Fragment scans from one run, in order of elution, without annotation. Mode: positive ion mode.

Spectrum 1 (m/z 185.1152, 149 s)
84.9602:72 88.0221:13 90.9491:13 102.9718:19 105.9351:17 117.9800:9 120.9826:9 123.9454:21 128.9509:17 135.9453:10 143.9967:14 146.9612:13 153.9563:12 162.0073:15 163.1172:19 163.9403:31 181.9507:25 185.1149:100

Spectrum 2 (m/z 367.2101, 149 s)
90.9781:9 97.0324:2 105.9674:2 131.0243:2 140.0699:11 177.0572:3 253.0838:3 349.2049:5 367.2155:100

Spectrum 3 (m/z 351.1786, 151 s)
90.9780:12 120.0820:4 148.0886:4 207.8976:3 230.1397:30 239.1786:3 251.1287:4 307.1602:3 333.1720:9 335.1503:3 335.1889:5 351.1836:100

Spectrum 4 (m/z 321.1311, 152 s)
84.9607:52 107.0867:57 120.0820:100 121.9426:47 277.0997:60 303.1280:67

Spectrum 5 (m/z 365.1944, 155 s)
90.9778:4 99.0447:2 120.0814:3 140.0688:3 243.1014:3 305.1396:3 347.1484:3 347.1881:4 349.2028:4 365.1998:100

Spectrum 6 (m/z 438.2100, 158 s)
140.0682:100 141.0732:8 154.0842:14 160.1351:10 365.0578:2

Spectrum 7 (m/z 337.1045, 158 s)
91.9270:6 109.9641:5 149.0710:100 150.0759:10 155.0880:7 199.0981:7 235.1142:11 279.1039:21 296.1555:27 315.8918:9 319.1577:11

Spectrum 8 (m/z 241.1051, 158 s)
81.0709:2 95.0506:3 95.0865:3 105.0338:100 105.0712:2 106.0381:3 109.0662:2 109.1023:2 113.9650:2 115.0763:3 123.0816:2 194.9436:19 195.9460:2 217.9628:19 218.9625:2 219.9567:2 223.1347:2 241.1044:92

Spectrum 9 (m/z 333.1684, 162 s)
105.0348:4 149.0617:24 159.1193:5 333.1729:100

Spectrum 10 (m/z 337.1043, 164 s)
77.0205:7 95.0871:9 107.0864:7 109.1027:9 149.0708:100 184.0476:8 237.1168:7 296.1559:37 314.8784:9 315.8885:8

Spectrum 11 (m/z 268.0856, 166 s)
95.0870:4 105.0339:6 107.0869:3 136.0631:4 171.0352:5 189.0464:6 209.1200:5 227.0388:2 227.0588:40 228.0664:4 245.0462:6 245.0694:100 246.0769:12 249.1524:4 251.0425:4 263.0549:3 263.0800:55 264.0836:6

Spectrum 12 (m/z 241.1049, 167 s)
81.0709:2 95.0864:4 99.0452:2 105.0338:74 106.0384:5 107.0503:2 119.0866:2 123.1182:2 127.0380:2 135.0819:2 168.0574:35 169.0632:2 186.0683:10 194.9434:20 195.9455:2 200.2042:2 217.9596:13 241.1045:100

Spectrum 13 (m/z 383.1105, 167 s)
86.0979:2 110.0726:2 113.1020:2 140.0695:3 244.2152:2 317.0296:3 348.6539:3 383.1098:100

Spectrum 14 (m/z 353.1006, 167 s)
108.9361:8 124.0882:12 148.0885:11 159.0581:6 174.7857:6 230.1398:100 231.1255:8 231.1459:25 271.1721:7 308.9046:29 332.8854:7 335.2180:55 336.2305:8 353.0993:88

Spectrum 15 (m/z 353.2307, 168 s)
95.0872:1 117.0906:1 124.0883:2 140.0696:1 148.0879:2 168.1841:1 178.1089:1 214.9142:1 230.1400:18 231.1451:2 308.9050:5 331.9182:1 335.1844:2 335.2248:13 336.2290:2 353.2297:100

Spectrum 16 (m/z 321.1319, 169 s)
84.8719:1 95.0869:1 113.0718:1 135.0824:1 149.0242:1 187.0609:3 203.1073:1 256.9143:1 303.1599:1 304.1675:1 321.1313:100

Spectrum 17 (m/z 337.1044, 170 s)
83.0501:1 95.0871:1 145.0125:1 149.0714:9 268.7365:1 296.1556:4 315.8887:1 319.1570:1 337.1037:100

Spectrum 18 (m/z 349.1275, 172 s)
81.0711:1 82.9461:1 85.0602:1 90.9732:1 90.9781:4 120.0827:1 151.0769:1 173.0710:13 199.0498:1 322.9380:1 331.1919:2 333.1732:1 349.1266:100

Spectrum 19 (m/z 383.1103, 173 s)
110.0725:5 124.0850:2 176.8627:2 383.1096:100

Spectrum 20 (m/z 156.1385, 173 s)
78.9975:7 83.0861:2 84.9604:2 97.0080:31 97.0651:2 106.9922:47 113.9639:4 114.9663:3 115.9641:7 125.0026:100 126.9553:4 130.0630:2 132.9759:2 133.9500:3 144.9662:2 156.1380:4

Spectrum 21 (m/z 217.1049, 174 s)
88.0771:6 106.0878:5 154.9438:4 157.0282:5 166.9474:3 172.1351:3 172.9532:11 176.9343:3 190.9653:6 193.9498:4 194.9432:45 195.9459:5 198.1882:12 199.1917:4 200.2016:6 203.1457:4 212.9526:7 217.1045:100

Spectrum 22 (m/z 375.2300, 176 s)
137.0600:22 151.0407:75 181.0880:21 201.0493:19 201.0667:100 232.9283:21

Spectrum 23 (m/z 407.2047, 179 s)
80.9488:3 140.0696:5 239.1657:3 251.1273:5 363.1815:3 389.1989:9 407.2024:100

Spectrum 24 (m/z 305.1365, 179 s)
90.9776:5 95.0867:4 96.1008:3 105.0715:4 109.1023:4 133.1027:4 133.1322:3 172.0618:4 173.1345:3 240.9138:4 246.1500:3 287.1333:4 305.1409:100

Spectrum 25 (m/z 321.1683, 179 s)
81.0709:6 84.9609:4 98.9672:4 107.1055:4 114.8909:4 123.0422:5 161.0973:4 215.1452:5 259.1340:4 276.9003:4 279.1621:4 321.1723:100

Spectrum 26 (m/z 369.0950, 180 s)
81.0710:2 104.0860:2 120.8580:2 124.0886:35 140.0703:3 151.0878:4 162.1410:2 168.1143:2 177.0951:2 218.0564:2 232.9300:3 247.1724:2 250.9409:2 263.9604:2 292.1701:3 369.0942:100

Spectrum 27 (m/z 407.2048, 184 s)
111.1272:3 140.0697:12 176.0719:3 188.1048:3 251.1283:5 389.1984:7 391.2105:4 407.2103:100

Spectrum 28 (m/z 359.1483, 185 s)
105.0346:6 109.0658:6 137.0597:28 149.0608:5 151.0388:100 152.0433:6 157.0665:7 163.0775:22 167.0718:6 172.0629:6 179.0722:7 189.0935:47 223.0764:5 224.9415:6 341.1367:39 342.1433:11 356.6827:5 359.1506:17

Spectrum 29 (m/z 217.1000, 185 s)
84.9610:4 105.0711:4 107.0865:4 109.1026:4 127.0510:4 157.0282:18 158.0305:7 159.1188:10 172.1351:11 172.9535:19 182.0254:11 190.9652:5 193.9491:8 194.9433:100 195.9439:15 196.0233:4 203.1457:9 212.9566:11

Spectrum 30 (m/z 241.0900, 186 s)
81.0710:3 91.0555:3 95.0500:3 95.0865:5 105.0338:100 107.0865:2 109.1023:2 119.0507:7 121.0660:2 135.1176:3 149.0614:3 165.0712:5 183.0831:21 193.0664:3 194.9435:20 200.2029:3 211.0754:27 217.9594:12

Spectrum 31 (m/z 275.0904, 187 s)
84.9611:9 99.9884:9 117.9988:5 119.0863:3 151.0390:100 152.0444:12 168.9924:4 182.9886:30 200.9989:3 206.9810:3 210.9526:9 211.0181:6 211.9871:9 228.9641:3 229.0314:10 229.1620:3 229.9978:4 275.0910:21

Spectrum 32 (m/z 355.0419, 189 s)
90.9781:11 91.0586:4 107.0872:3 119.9819:2 130.1453:2 136.0632:9 137.0601:3 151.0404:3 154.8634:2 190.8517:3 220.9369:5 281.2743:2 296.1561:3 308.9037:8 314.8820:4 321.2883:2 355.0440:100

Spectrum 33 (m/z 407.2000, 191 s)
80.9491:87 81.0710:46 105.0710:58 107.8736:46 140.0694:100 176.0734:45 251.1264:65 316.7823:56

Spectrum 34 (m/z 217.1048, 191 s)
80.9491:2 81.0710:2 84.9611:2 119.0869:2 145.1027:2 154.9435:3 157.0266:6 157.1025:2 159.1185:4 172.1357:5 172.9537:10 190.9657:5 194.9434:35 195.9461:5 201.1655:2 203.1464:4 212.9552:2 217.1044:100

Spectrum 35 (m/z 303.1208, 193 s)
75.9808:3 84.9609:7 90.9778:7 109.1024:5 111.1180:6 123.0819:4 183.9759:3 194.9435:5 212.9545:6 217.9602:4 236.0284:3 285.0791:4 303.1252:100

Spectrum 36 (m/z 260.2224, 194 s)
75.0217:5 84.9611:26 87.0455:60 90.9781:23 102.9715:4 120.0826:6 149.0249:18 172.9539:6 175.0290:5 197.1348:4 200.2003:52 201.2059:6 215.1452:10 237.9116:9 238.9337:22 256.8857:6 260.2227:100

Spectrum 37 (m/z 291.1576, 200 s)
84.9608:3 93.0710:5 95.0867:3 99.0451:4 109.0660:3 109.1027:4 121.0657:3 145.1020:6 147.0455:4 149.0978:4 227.1456:8 228.9153:5 229.1621:4 245.1559:6 247.1718:3 273.1508:3 275.1683:5 291.1563:100

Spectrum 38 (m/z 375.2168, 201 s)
90.9775:3 103.1182:3 119.0502:4 121.1029:3 151.1127:3 166.9835:4 193.7909:3 201.1302:3 232.9299:4 252.7798:4 359.1876:5 375.2211:100

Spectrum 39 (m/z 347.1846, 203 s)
80.9489:5 107.0872:10 137.0598:35 159.0824:11 161.0613:9 181.0502:7 201.0910:100 202.0972:15 227.1094:12 265.1623:10 273.1154:9 283.1734:14 285.1892:10 301.1096:5 329.1743:65 330.1835:15 331.1938:12 347.1893:76

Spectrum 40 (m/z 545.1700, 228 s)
95.8971:21 103.0867:20 137.0614:27 140.0699:100 147.0452:82 248.2698:25 290.0199:21 381.1379:26

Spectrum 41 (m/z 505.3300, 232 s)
86.0977:1 93.0710:1 100.8820:1 107.0868:1 109.1025:1 133.1030:2 135.0812:1 137.0598:31 138.0646:2 140.0692:3 141.0728:1 141.1308:1 147.0454:6 149.0971:2 251.1283:1 270.3201:5 505.3351:100

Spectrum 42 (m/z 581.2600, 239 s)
117.8890:3 137.0608:6 140.0701:18 147.0458:20 162.1359:4 273.1119:4 357.3612:4 383.3076:4 401.2008:20 461.2145:55 462.2145:27 498.8325:4 521.2360:60 522.2469:16 581.2553:100

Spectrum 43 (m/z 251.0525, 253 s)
81.0712:3 95.0870:4 104.1076:5 105.0713:3 107.0870:3 109.1027:3 133.1028:3 147.1181:2 173.1342:2 233.1570:5 234.0161:3 234.0495:100 235.0530:22 236.0507:3 251.0522:44

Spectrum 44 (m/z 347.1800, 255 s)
80.9488:2 95.0865:2 105.0710:2 107.0865:3 109.1025:2 113.0600:100 114.0646:6 173.0701:2 187.0778:5 219.1048:6 285.1893:7 301.1844:2 315.1581:10 331.1932:2

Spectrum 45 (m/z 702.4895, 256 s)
86.0973:2 107.9054:2 140.0695:2 147.0453:3 154.0679:2 427.9083:2 458.2233:2 525.3222:2 591.4293:2 667.8367:2 674.5035:3 702.4884:100

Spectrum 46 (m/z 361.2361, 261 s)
80.9489:3 81.0710:4 90.9780:3 95.0869:3 107.0866:3 109.1019:2 121.1025:4 133.1031:3 149.0246:3 173.1353:3 174.0588:2 187.1138:2 187.1492:2 204.0967:3 237.1328:3 314.0085:3 338.9127:4 361.2413:100

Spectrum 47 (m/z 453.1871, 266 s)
81.0711:1 93.0710:1 95.0868:2 105.0716:1 109.1028:1 140.0700:2 159.1182:1 195.0642:1 281.1028:1 301.1453:2 319.1187:1 413.2657:14 414.2747:1 453.1874:100

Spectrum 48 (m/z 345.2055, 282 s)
80.9492:5 95.0870:5 107.0870:5 171.0828:10 203.1066:100 204.1102:16 227.1433:8 281.0443:12 284.0727:5 285.1848:16 287.0598:13 312.0629:26 313.0727:7 315.0557:8 329.0716:25 330.0717:31 331.0755:9 345.2040:69

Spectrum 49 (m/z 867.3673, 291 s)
437.1934:16 438.1989:4 453.0777:3 453.1670:100 454.1704:28 455.1689:7

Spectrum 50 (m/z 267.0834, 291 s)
81.0713:4 83.0870:2 95.0860:4 107.0859:4 109.1027:4 119.0870:2 121.1027:2 133.1029:2 135.0805:7 169.0515:8 178.0569:3 227.0865:2 235.0607:4 236.0917:3 249.1892:2 250.0808:100 251.0841:25 252.0971:19

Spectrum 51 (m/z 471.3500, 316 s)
81.0704:27 95.0859:39 107.0858:35 109.1014:29 119.0857:25 121.1013:33 133.1012:32 135.1169:27 147.1166:27 175.1481:27 177.1636:30 187.1480:29 189.1636:72 201.1636:24 203.1793:70 205.1586:100 207.1774:26 409.3464:56

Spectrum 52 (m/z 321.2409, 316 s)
81.0704:78 93.0713:32 95.0860:61 107.0859:37 109.1014:57 121.1014:37 123.1169:49 135.1168:45 147.1169:50 149.1324:93 161.1323:34 257.2262:49 275.2411:44 303.1390:37 303.2364:35 304.1169:34 306.0540:36 321.2398:100

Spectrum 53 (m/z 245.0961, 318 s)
124.0870:50 148.0868:2 198.2213:4 199.2252:1 202.0774:1 245.0958:100

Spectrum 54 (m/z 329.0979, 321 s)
95.0859:4 109.1027:4 124.0871:8 165.1135:8 171.0137:7 203.1065:15 207.1239:13 239.0700:8 267.1742:5 283.1513:4 285.1846:6 299.1095:4 311.1107:4 312.0624:4 312.0964:100 313.0989:28 314.0828:7 314.1164:15

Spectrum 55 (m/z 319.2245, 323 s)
275.0884:4 289.1039:6 302.1118:8 303.1130:2 304.1277:100 319.2242:33

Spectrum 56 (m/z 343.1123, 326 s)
81.0688:2 95.0842:3 104.9990:2 109.0995:3 163.0754:2 173.1322:2 253.0857:6 297.1623:2 311.0889:3 325.1199:2 326.1120:100 327.1148:31 328.1299:11 343.1149:33

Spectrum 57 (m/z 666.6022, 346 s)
95.0860:4 109.1014:4 153.0032:11 155.0189:20 171.0138:100 172.0164:11 173.1323:8 253.1949:7 269.1898:4 271.2050:5 283.2627:5 299.2003:5 315.1952:5 317.2103:6 391.3056:14 392.3081:5 643.5874:10 644.5900:6

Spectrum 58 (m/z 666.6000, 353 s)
81.0704:3 95.0860:3 109.1015:3 121.1013:3 153.0053:11 155.0189:22 171.0138:100 172.0163:11 173.0135:3 173.1323:3 253.1947:3 317.2106:2 391.3055:19 392.3071:6 407.2988:3 643.5870:13 644.5897:9 645.5897:3

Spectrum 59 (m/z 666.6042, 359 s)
107.0859:3 153.0032:12 155.0189:21 171.0138:100 172.0163:12 173.1324:17 211.1482:4 253.1948:22 254.1981:6 255.2103:4 271.2054:3 313.2158:7 327.1948:4 331.2264:7 391.3055:17 392.3073:6 643.5869:13 644.5898:8

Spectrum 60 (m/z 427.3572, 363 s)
81.0705:70 83.0862:44 95.0860:100 97.0654:37 97.1017:36 107.0859:46 109.0663:31 109.1015:65 121.1012:38 123.1169:46 133.1012:30 135.1186:45 145.1013:38 147.1167:52 159.1190:46 163.1483:29 381.3521:54 409.3477:58

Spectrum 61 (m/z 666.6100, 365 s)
81.0705:2 95.0860:3 109.1014:2 153.0054:13 155.0189:21 171.0138:100 172.0163:12 173.0135:3 391.3054:18 392.3082:7 407.2994:3 447.3554:2 643.5870:14 644.5887:9 645.5910:2

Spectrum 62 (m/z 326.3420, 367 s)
81.0709:2 89.0607:4 95.0865:3 106.0669:7 121.1024:2 123.0932:5 124.0772:5 151.0866:100 152.0920:5 284.2991:6 326.3468:63

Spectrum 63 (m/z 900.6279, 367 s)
91.0582:10 147.1197:19 213.0065:11 214.9890:16 229.0012:44 232.9994:9 254.9670:11 267.0934:8 268.9824:8 281.1104:9 283.0888:8 325.0771:15 409.1703:9 433.2979:100 434.2997:39 509.3056:8 579.3784:16 580.3879:8

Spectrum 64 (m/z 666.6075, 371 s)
109.1015:2 137.0085:2 153.0033:11 155.0190:20 156.0209:2 171.0139:100 172.0164:11 173.0135:3 391.3055:14 392.3077:5 407.2998:4 643.5872:11 644.5904:7

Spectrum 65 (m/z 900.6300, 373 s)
91.0588:9 147.1198:17 213.0094:10 214.9892:14 229.0014:41 247.0158:12 254.9624:11 254.9993:10 267.0944:10 281.1053:13 297.1003:8 325.0773:12 409.1715:8 433.2983:100 434.3000:43 509.3064:8 579.3766:12 580.3759:8

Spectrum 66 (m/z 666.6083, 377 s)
153.0033:11 155.0190:20 171.0139:100 172.0163:10 173.0135:3 391.3056:17 392.3081:5 407.3007:3 643.5872:12 644.5890:8 645.5917:2

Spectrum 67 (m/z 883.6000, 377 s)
91.0580:13 147.1199:27 213.0067:17 214.9855:17 229.0014:57 240.9828:12 247.0159:15 254.9667:22 255.0023:11 267.0898:14 281.1096:16 283.0894:11 325.0834:15 409.1784:11 433.2979:100 434.2990:34 509.3066:9 579.3868:10

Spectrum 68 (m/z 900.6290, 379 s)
91.0581:11 147.1198:21 197.0114:9 213.0097:13 214.9855:15 229.0014:55 247.0118:17 254.9626:11 254.9988:9 267.0892:11 281.1051:12 283.0844:10 325.0767:14 409.1695:9 433.2979:100 434.2998:35 509.2990:10 579.3761:10

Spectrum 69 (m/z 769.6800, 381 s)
81.0709:6 95.0870:7 109.1024:4 197.0145:18 198.9910:15 213.0063:32 214.9856:40 215.9891:7 229.0013:100 230.0013:18 230.9830:5 231.0017:6 232.9964:27 247.0117:28 248.0139:5 248.9940:7 435.2860:7 769.6740:56

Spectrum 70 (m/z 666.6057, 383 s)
153.0054:10 155.0189:21 157.0004:2 170.9935:3 171.0138:100 172.0165:12 172.9957:2 173.0135:4 391.3056:13 392.3074:5 407.2997:3 643.5864:12 644.5890:7 645.5906:2

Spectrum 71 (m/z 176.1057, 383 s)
82.0539:24 88.0220:7 93.0452:8 94.0529:15 95.0609:25 108.0686:7 109.0775:5 120.0561:7 122.0714:9 134.0713:54 135.0321:7 135.0687:15 135.0791:100 136.0758:7 136.0882:23 137.0838:8 153.0920:6 176.1057:56

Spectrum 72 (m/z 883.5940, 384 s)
91.0579:20 147.1199:28 197.0118:16 213.0067:22 214.9859:27 229.0013:75 232.9957:14 240.9874:13 247.0121:25 254.9623:25 255.0029:13 267.0903:16 281.1069:16 283.0887:15 325.0775:25 409.1700:14 433.2982:100 434.2998:40

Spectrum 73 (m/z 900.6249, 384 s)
147.1199:21 197.0118:10 213.0061:17 214.9861:16 229.0012:51 240.9833:10 247.0116:13 254.9623:15 255.0028:10 267.0898:13 281.1056:14 297.1006:9 325.0772:17 409.1707:12 433.2982:100 434.2999:38 509.2947:9 579.3769:10

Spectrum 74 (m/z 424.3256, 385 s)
81.0714:14 83.0871:12 85.1028:27 89.0613:100 93.0713:6 95.0872:19 97.1026:4 107.0868:4 109.1029:12 123.1183:4 133.0878:74 134.0907:5 147.1179:4 177.1151:14 239.1491:40 240.1560:5 379.3046:49 380.3153:13

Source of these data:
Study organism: Homo sapiens
Acquired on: Q Exactive
Preparation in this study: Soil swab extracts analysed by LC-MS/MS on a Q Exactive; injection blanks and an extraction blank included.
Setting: pine forest
Health: post rupture
Time: 6 days since placement
Treatment: corpse decomposition
Material: soil beneath corpse left hip
Project: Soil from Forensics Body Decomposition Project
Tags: Corpse, Swab, Decomposition
